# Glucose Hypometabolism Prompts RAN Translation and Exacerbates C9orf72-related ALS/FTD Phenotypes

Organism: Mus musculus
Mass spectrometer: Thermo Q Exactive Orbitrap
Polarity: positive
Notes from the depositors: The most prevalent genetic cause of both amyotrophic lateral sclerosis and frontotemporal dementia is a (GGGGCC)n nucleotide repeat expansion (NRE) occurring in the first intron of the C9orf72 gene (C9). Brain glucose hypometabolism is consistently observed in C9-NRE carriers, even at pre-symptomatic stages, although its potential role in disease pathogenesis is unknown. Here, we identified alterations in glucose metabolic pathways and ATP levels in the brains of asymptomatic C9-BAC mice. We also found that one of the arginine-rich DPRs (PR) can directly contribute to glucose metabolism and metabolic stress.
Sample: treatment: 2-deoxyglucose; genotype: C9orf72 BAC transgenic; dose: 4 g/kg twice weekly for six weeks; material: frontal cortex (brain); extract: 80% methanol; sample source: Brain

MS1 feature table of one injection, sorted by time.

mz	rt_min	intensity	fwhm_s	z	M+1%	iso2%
610.182	8.86	5.4e4	16	-	-	-
124.112	8.86	4.0e4	41	-	-	-
124.024	8.86	3.2e4	25	-	-	-
130.122	8.86	2.9e4	37	-	-	-
758.218	8.86	2.4e4	48	-	-	-
182.092	8.86	2.4e4	39	-	-	-
182.025	8.86	2.3e4	37	-	-	-
222.004	8.88	2.6e5	91	1	8	-
100.112	8.88	1.7e5	23	-	-	-
143.081	8.88	1.1e5	18	-	-	-
185.114	8.88	5.9e4	42	-	-	-
158.165	8.88	5.6e4	39	-	-	-
123.091	8.88	5.1e4	39	-	-	-
120.102	8.88	5.0e4	13	-	-	-
179.994	8.88	4.7e4	42	-	-	-
139.086	8.88	4.6e4	43	-	-	-
157.133	8.88	4.0e4	42	-	-	-
162.089	8.88	3.2e4	11	-	-	-
134.081	8.90	1.4e5	18	-	-	-
146.165	8.90	1.2e5	41	-	-	-
180.101	8.90	6.5e4	29	-	-	-
160.096	8.90	4.7e4	38	-	-	-
240.065	8.90	3.7e4	55	-	-	-
153.102	8.90	3.1e4	46	-	-	-
152.081	8.90	3.0e4	41	-	-	-
244.057	8.90	2.9e4	9	-	-	-
127.123	8.90	2.7e4	13	-	-	-
226.072	8.90	2.6e4	8	-	-	-
97.039	8.90	2.5e4	44	-	-	-
180.978	8.90	2.4e4	42	-	-	-
196.003	8.90	2.3e4	24	-	-	-
134.117	8.92	2.9e5	30	1	8	-
107.049	8.92	4.4e4	14	-	-	-
125.107	8.92	4.2e4	44	-	-	-
304.174	8.92	4.0e4	37	-	-	-
141.102	8.92	3.5e4	34	-	-	-
179.127	8.92	2.7e4	10	-	-	-
344.983	8.92	2.5e4	21	-	-	-
118.090	8.92	2.5e4	14	-	-	-
140.037	8.92	2.4e4	9	-	-	-
162.008	8.92	2.4e4	24	-	-	-
148.039	8.92	2.3e4	22	-	-	-
84.081	8.94	3.0e5	16	-	-	-
218.033	8.94	3.0e4	34	-	-	-
334.973	8.94	3.0e4	10	-	-	-
209.018	8.96	2.1e5	9	-	-	-
231.000	8.96	1.8e5	10	-	-	-
185.064	8.96	1.1e5	13	-	-	-
312.991	8.96	3.7e4	10	-	-	-
246.974	8.96	3.5e4	9	-	-	-
326.030	8.96	3.3e4	6	-	-	-
180.068	8.96	2.8e4	8	-	-	-
181.096	8.96	2.5e4	46	-	-	-
417.028	8.96	2.5e4	8	-	-	-
98.071	8.96	2.3e4	13	-	-	-
112.999	8.98	3.2e5	9	-	-	-
100.075	8.98	2.1e5	42	-	-	-
154.026	8.98	1.7e5	10	-	-	-
204.122	8.98	1.0e5	39	-	-	-
121.039	8.98	7.4e4	10	-	-	-
352.122	8.98	6.8e4	11	-	-	-
227.113	8.98	6.8e4	14	-	-	-
165.113	8.98	5.9e4	42	-	-	-
171.089	8.98	5.6e4	14	-	-	-
121.064	8.98	5.5e4	25	-	-	-
169.097	8.98	4.9e4	39	-	-	-
224.112	8.98	4.5e4	16	-	-	-
393.296	8.98	3.7e4	38	-	-	-
178.107	8.98	3.6e4	13	-	-	-
117.065	8.98	3.5e4	39	-	-	-
304.007	8.98	3.4e4	28	-	-	-
188.127	8.98	3.0e4	25	-	-	-
180.076	8.98	2.9e4	10	-	-	-
204.062	8.98	2.8e4	6	-	-	-
165.136	8.98	2.7e4	36	-	-	-
291.008	8.98	2.7e4	8	-	-	-
447.239	8.98	2.6e4	21	-	-	-
140.081	8.98	2.6e4	36	-	-	-
288.165	8.98	2.4e4	5	-	-	-
112.075	9.00	1.1e5	42	-	-	-
213.123	9.00	9.4e4	25	-	-	-
138.091	9.00	8.4e4	37	-	-	-
157.097	9.00	6.5e4	42	-	-	-
87.044	9.00	5.7e4	16	-	-	-
145.097	9.00	4.9e4	37	-	-	-
112.050	9.00	3.9e4	43	-	-	-
187.180	9.00	3.0e4	34	-	-	-
184.071	9.00	2.6e4	11	-	-	-
288.143	9.00	2.4e4	9	-	-	-
213.063	9.03	3.7e4	11	-	-	-
176.104	9.03	3.2e4	14	-	-	-
137.107	9.03	3.0e4	46	-	-	-
125.090	9.03	2.9e4	37	-	-	-
138.066	9.03	2.6e4	38	-	-	-
285.155	9.03	2.5e4	8	-	-	-
197.089	9.05	2.8e5	13	1	10	-
191.163	9.05	3.0e4	52	-	-	-
111.055	9.07	1.5e5	53	-	-	-
277.088	9.07	1.2e5	11	-	-	-
294.144	9.07	7.3e4	11	-	-	-
177.142	9.07	5.0e4	25	-	-	-
230.113	9.07	4.8e4	13	-	-	-
277.121	9.07	3.6e4	10	-	-	-
187.107	9.07	3.2e4	38	-	-	-
154.049	9.07	2.7e4	25	-	-	-
184.107	9.07	2.3e4	33	-	-	-
175.118	9.07	2.3e4	23	-	-	-
272.133	9.07	2.3e4	11	-	-	-
268.103	9.09	3.7e5	29	1	13	-
177.086	9.09	1.1e5	13	-	-	-
406.130	9.09	9.0e4	13	1	20	-
340.197	9.09	8.8e4	14	-	-	-
122.060	9.09	5.3e4	34	-	-	-
148.060	9.09	4.4e4	46	-	-	-
155.117	9.09	4.4e4	46	-	-	-
126.091	9.09	4.1e4	47	-	-	-
338.181	9.09	4.1e4	14	-	-	-
163.125	9.09	2.7e4	38	-	-	-
281.053	9.09	2.4e4	13	-	-	-
205.068	9.11	2.3e5	10	-	-	-
218.113	9.11	2.0e5	27	-	-	-
214.090	9.11	1.0e5	48	-	-	-
152.070	9.11	6.4e4	48	-	-	-
231.133	9.11	5.0e4	34	-	-	-
210.088	9.11	4.9e4	10	-	-	-
241.129	9.11	4.3e4	11	-	-	-
441.153	9.11	3.1e4	9	-	-	-
466.917	9.11	2.9e4	11	-	-	-
241.154	9.11	2.5e4	42	-	-	-
226.047	9.11	2.3e4	22	-	-	-
203.102	9.13	4.8e5	10	1	6	-
125.071	9.13	2.5e5	55	-	-	-
127.105	9.13	2.0e5	28	-	-	-
258.109	9.13	1.5e5	11	-	-	-
90.091	9.13	1.3e5	47	-	-	-
103.086	9.13	1.3e5	43	-	-	-
167.081	9.13	8.1e4	48	-	-	-
186.123	9.13	8.1e4	38	-	-	-
271.074	9.13	3.9e4	34	-	-	-
174.112	9.13	3.8e4	19	-	-	-
287.981	9.13	3.4e4	13	-	-	-
384.148	9.13	3.3e4	11	-	-	-
134.071	9.13	2.9e4	39	-	-	-
318.949	9.13	2.4e4	6	-	-	-
213.098	9.15	4.5e5	20	1	6	-
170.969	9.15	1.8e5	13	-	-	-
174.033	9.15	1.2e5	22	-	-	-
596.215	9.15	7.3e4	18	-	-	-
211.996	9.15	6.5e4	11	-	-	-
160.071	9.15	4.6e4	13	-	-	-
188.139	9.15	4.1e4	15	-	-	-
228.195	9.15	3.4e4	34	-	-	-
235.128	9.15	3.3e4	10	-	-	-
186.943	9.15	3.1e4	14	-	-	-
216.160	9.15	2.7e4	41	-	-	-
163.139	9.15	2.4e4	15	-	-	-
252.972	9.15	2.3e4	11	-	-	-
147.983	9.15	2.3e4	31	-	-	-
154.086	9.17	1.5e5	22	-	-	-
70.065	9.17	3.5e4	19	-	-	-
194.048	9.17	2.9e4	19	-	-	-
185.091	9.17	2.8e4	46	-	-	-
216.133	9.17	2.7e4	9	-	-	-
147.076	9.19	2.2e5	22	-	-	-
140.070	9.19	1.4e5	20	-	-	-
204.097	9.19	4.5e4	14	-	-	-
137.065	9.19	3.7e4	47	-	-	-
194.102	9.22	1.1e5	15	-	-	-
204.109	9.22	8.0e4	13	-	-	-
158.081	9.22	6.0e4	23	-	-	-
407.109	9.22	4.6e4	13	-	-	-
248.123	9.22	4.4e4	18	-	-	-
191.102	9.22	3.9e4	14	-	-	-
270.147	9.22	3.4e4	37	-	-	-
127.099	9.22	3.3e4	24	-	-	-
136.087	9.22	2.6e4	28	-	-	-
226.079	9.22	2.5e4	9	-	-	-
252.143	9.24	4.6e5	14	1	14	-
109.076	9.24	1.3e5	29	-	-	-
172.115	9.24	7.4e4	38	-	-	-
175.071	9.24	7.0e4	14	-	-	-
260.123	9.24	2.6e4	10	-	-	-
163.139	9.24	2.4e4	9	-	-	-
120.065	9.26	6.8e4	38	-	-	-
106.090	9.26	5.4e4	14	-	-	-
146.018	9.26	3.9e4	38	-	-	-
136.021	9.26	2.3e4	37	-	-	-
107.089	9.28	3.5e5	17	1	12	-
290.159	9.28	1.5e5	19	1	14	-
197.053	9.28	1.0e5	12	-	-	-
257.096	9.28	8.0e4	13	-	-	-
168.065	9.28	5.6e4	41	-	-	-
144.927	9.28	4.2e4	41	-	-	-
232.128	9.28	4.0e4	13	-	-	-
88.075	9.30	3.3e5	22	1	5	-
184.063	9.30	2.1e5	17	-	-	-
86.060	9.30	1.5e5	236	-	-	-
263.159	9.30	6.5e4	13	-	-	-
99.055	9.30	5.0e4	44	-	-	-
209.034	9.30	3.8e4	15	-	-	-
124.087	9.32	4.0e5	52	-	-	-
127.050	9.32	3.5e5	10	1	6	-
158.117	9.32	6.9e4	47	-	-	-
457.110	9.32	3.5e4	10	-	-	-
107.083	9.32	3.2e4	13	-	-	-
100.039	9.32	2.5e4	37	-	-	-
189.134	9.32	2.5e4	23	-	-	-
112.087	9.34	4.2e5	39	1	6	-
168.122	9.34	1.1e5	53	-	-	-
233.914	9.34	1.0e5	28	-	-	-
207.097	9.34	6.1e4	10	-	-	-
150.054	9.34	5.9e4	38	-	-	-
321.165	9.34	5.1e4	10	-	-	-
193.143	9.34	4.2e4	44	-	-	-
365.173	9.34	3.9e4	12	-	-	-
239.138	9.34	3.3e4	36	-	-	-
89.071	9.34	3.1e4	36	-	-	-
159.076	9.34	2.8e4	31	-	-	-
166.053	9.37	4.6e5	9	-	-	-
263.073	9.37	2.6e5	13	-	-	-
276.143	9.37	2.0e5	9	1	13	-
163.053	9.37	1.5e5	31	-	-	-
156.076	9.37	1.5e5	28	-	-	-
207.123	9.37	1.4e5	45	-	-	-
206.102	9.37	9.9e4	9	-	-	-
96.044	9.37	9.4e4	61	-	-	-
235.912	9.37	7.3e4	31	-	-	-
190.107	9.37	6.7e4	32	-	-	-
168.076	9.37	5.7e4	34	-	-	-
322.909	9.37	5.6e4	38	-	-	-
128.081	9.37	4.6e4	36	-	-	-
261.144	9.37	4.3e4	6	-	-	-
188.035	9.37	4.2e4	9	-	-	-
79.989	9.37	3.6e4	44	-	-	-
247.128	9.37	3.6e4	10	-	-	-
229.117	9.37	3.3e4	24	-	-	-
92.070	9.37	3.2e4	33	-	-	-
284.134	9.37	3.2e4	18	-	-	-
131.118	9.37	3.0e4	39	-	-	-
84.057	9.37	2.7e4	36	-	-	-
224.185	9.37	2.5e4	37	-	-	-
216.079	9.37	2.4e4	28	-	-	-
148.096	9.39	3.0e5	39	1	11	-
230.113	9.39	1.4e5	8	-	-	-
260.171	9.39	1.1e5	17	-	-	-
254.160	9.39	9.3e4	13	-	-	-
162.076	9.39	6.0e4	41	-	-	-
144.138	9.39	5.0e4	44	-	-	-
290.268	9.39	4.2e4	33	-	-	-
232.117	9.39	3.2e4	17	-	-	-
405.198	9.39	3.1e4	38	-	-	-
170.081	9.39	2.9e4	36	-	-	-
201.086	9.39	2.8e4	8	-	-	-
202.070	9.39	2.7e4	5	-	-	-
241.079	9.39	2.3e4	5	-	-	-
227.060	9.39	2.3e4	27	-	-	-
233.149	9.41	3.3e5	9	-	-	-
243.108	9.41	1.3e5	8	-	-	-
198.974	9.41	1.2e5	6	-	-	-
231.144	9.41	9.5e4	11	-	-	-
177.086	9.41	5.8e4	11	-	-	-
172.036	9.41	4.5e4	5	-	-	-
207.158	9.41	4.1e4	38	-	-	-
400.243	9.41	3.4e4	31	-	-	-
196.036	9.41	2.9e4	6	-	-	-
198.088	9.43	2.9e5	10	-	-	-
203.138	9.43	2.4e5	23	-	-	-
262.127	9.43	1.5e5	6	-	-	-
276.191	9.43	9.2e4	8	-	-	-
166.097	9.43	9.1e4	48	-	-	-
248.169	9.43	6.7e4	46	-	-	-
156.138	9.43	6.0e4	50	-	-	-
250.050	9.43	4.6e4	44	-	-	-
228.231	9.43	4.3e4	44	-	-	-
281.112	9.43	3.1e4	17	-	-	-
336.086	9.45	4.7e5	6	-	-	-
198.042	9.45	1.8e5	11	-	-	-
384.064	9.45	1.4e5	6	-	-	-
155.010	9.45	1.4e5	9	-	-	-
198.112	9.45	9.4e4	45	-	-	-
362.093	9.45	8.9e4	7	-	-	-
198.168	9.45	5.2e4	50	-	-	-
356.077	9.47	1.9e5	6	-	-	-
329.157	9.47	1.7e5	5	-	-	-
210.053	9.47	1.5e5	7	-	-	-
235.024	9.47	1.3e5	6	-	-	-
87.078	9.47	1.2e5	5	-	-	-
786.161	9.47	1.1e5	9	-	-	-
361.086	9.47	9.1e4	9	-	-	-
277.083	9.47	8.2e4	5	-	-	-
344.167	9.47	6.9e4	6	-	-	-
112.112	9.47	6.6e4	49	-	-	-
362.082	9.49	3.6e5	12	-	-	-
133.071	9.51	7.7e4	7	-	-	-
132.059	9.53	4.7e5	19	-	-	-
316.162	9.53	1.7e5	6	-	-	-
777.348	9.53	1.6e5	7	-	-	-
259.107	9.55	3.5e5	11	-	-	-
284.105	9.55	2.8e5	10	-	-	-
184.073	9.57	3.7e5	14	-	-	-
241.129	9.57	3.4e5	12	-	-	-
673.298	9.57	2.8e5	8	-	-	-
493.152	9.57	1.4e5	11	-	-	-
782.384	9.59	2.3e5	7	-	-	-
130.086	9.61	1.7e5	13	-	-	-
804.367	9.61	1.5e5	6	-	-	-
271.070	9.63	2.8e5	10	-	-	-
678.334	9.65	4.0e5	14	1	18	-
809.403	9.65	3.9e5	14	-	-	-
87.078	9.67	3.4e5	14	-	-	-
72.055	9.67	3.2e5	20	-	-	-
230.044	9.67	8.9e4	19	-	-	-
547.266	9.69	4.7e5	13	-	-	-
852.955	9.69	1.5e5	10	-	-	-
984.023	9.69	9.2e4	7	-	-	-
863.946	9.69	8.7e4	10	-	-	-
825.375	9.69	6.0e4	11	-	-	-
787.922	9.69	5.8e4	7	-	-	-
255.093	9.69	5.5e4	8	-	-	-
918.487	9.71	2.1e5	5	-	-	-
788.422	9.71	2.0e5	5	-	-	-
249.155	9.73	2.4e5	25	-	-	-
245.135	9.73	2.0e5	18	-	-	-
810.403	9.73	1.3e5	13	-	-	-
260.134	9.75	3.9e5	16	-	-	-
87.078	9.75	3.0e5	6	-	-	-
142.122	9.75	2.7e5	672	-	-	-
140.106	9.75	1.8e5	27	-	-	-
115.063	9.75	1.7e5	27	-	-	-
255.144	9.77	3.3e5	8	-	-	-
112.050	9.79	1.5e5	30	-	-	-
92.059	9.79	5.5e4	13	-	-	-
218.132	9.79	5.1e4	15	-	-	-
200.022	9.81	1.4e5	5	-	-	-
163.071	9.81	1.1e5	5	-	-	-
177.074	9.81	1.1e5	7	-	-	-
126.102	9.83	2.4e5	25	-	-	-
186.105	9.83	2.0e5	13	-	-	-
263.133	9.83	1.5e5	10	-	-	-
114.127	9.83	9.5e4	27	-	-	-
91.052	9.83	5.7e4	10	-	-	-
74.060	9.85	2.9e5	13	-	-	-
84.080	9.85	5.1e4	13	-	-	-
252.077	9.87	1.2e5	8	-	-	-
132.041	9.87	1.1e5	12	-	-	-
285.082	9.87	5.9e4	10	-	-	-
137.070	9.89	1.4e5	22	-	-	-
277.161	9.91	4.5e5	7	-	-	-
87.078	9.91	2.5e5	8	-	-	-
210.053	9.91	1.8e5	15	-	-	-
176.040	9.91	1.6e5	12	-	-	-
207.123	9.91	1.6e5	21	-	-	-
141.065	9.91	1.4e5	9	-	-	-
161.092	9.91	1.2e5	7	-	-	-
114.055	9.91	8.0e4	19	-	-	-
295.098	9.91	4.8e4	5	-	-	-
133.061	9.93	2.3e5	12	-	-	-
164.029	9.93	2.0e5	9	-	-	-
168.122	9.93	1.1e5	22	-	-	-
287.145	9.93	8.8e4	6	-	-	-
182.031	9.95	9.8e4	28	-	-	-
102.066	9.95	8.8e4	34	-	-	-
84.057	9.95	2.7e4	12	-	-	-
189.123	9.97	4.4e5	13	-	-	-
218.101	9.97	1.2e5	11	-	-	-
128.107	9.97	1.0e5	17	-	-	-
103.086	9.97	6.4e4	7	-	-	-
222.004	9.97	5.4e4	9	-	-	-
234.076	9.99	1.7e5	15	-	-	-
372.317	9.99	1.5e5	18	-	-	-
199.038	9.99	5.8e4	9	-	-	-
129.102	9.99	4.7e4	13	-	-	-
184.096	10.01	2.2e5	21	-	-	-
279.117	10.01	9.9e4	15	-	-	-
254.160	10.01	9.4e4	12	-	-	-
186.123	10.01	9.2e4	21	-	-	-
132.045	10.01	8.0e4	7	-	-	-
128.081	10.01	6.8e4	12	-	-	-
200.040	10.01	6.5e4	10	-	-	-
193.143	10.01	6.0e4	7	-	-	-
123.092	10.01	4.3e4	11	-	-	-
146.980	10.03	4.0e5	18	-	-	-
176.091	10.03	2.2e5	12	-	-	-
148.096	10.03	1.6e5	23	-	-	-
291.020	10.03	1.1e5	6	-	-	-
166.097	10.03	1.1e5	15	-	-	-
158.117	10.03	9.7e4	22	-	-	-
140.010	10.03	8.2e4	7	-	-	-
170.096	10.03	8.2e4	30	-	-	-
110.060	10.03	8.0e4	47	-	-	-
151.086	10.03	6.1e4	10	-	-	-
128.953	10.03	5.9e4	6	-	-	-
193.081	10.03	5.8e4	7	-	-	-
111.074	10.03	5.5e4	5	-	-	-
290.268	10.03	4.7e4	11	-	-	-
262.035	10.03	2.8e4	6	-	-	-
110.027	10.05	3.7e5	10	-	-	-
269.039	10.05	2.6e5	7	-	-	-
235.024	10.05	7.2e4	6	-	-	-
173.020	10.05	7.0e4	5	-	-	-
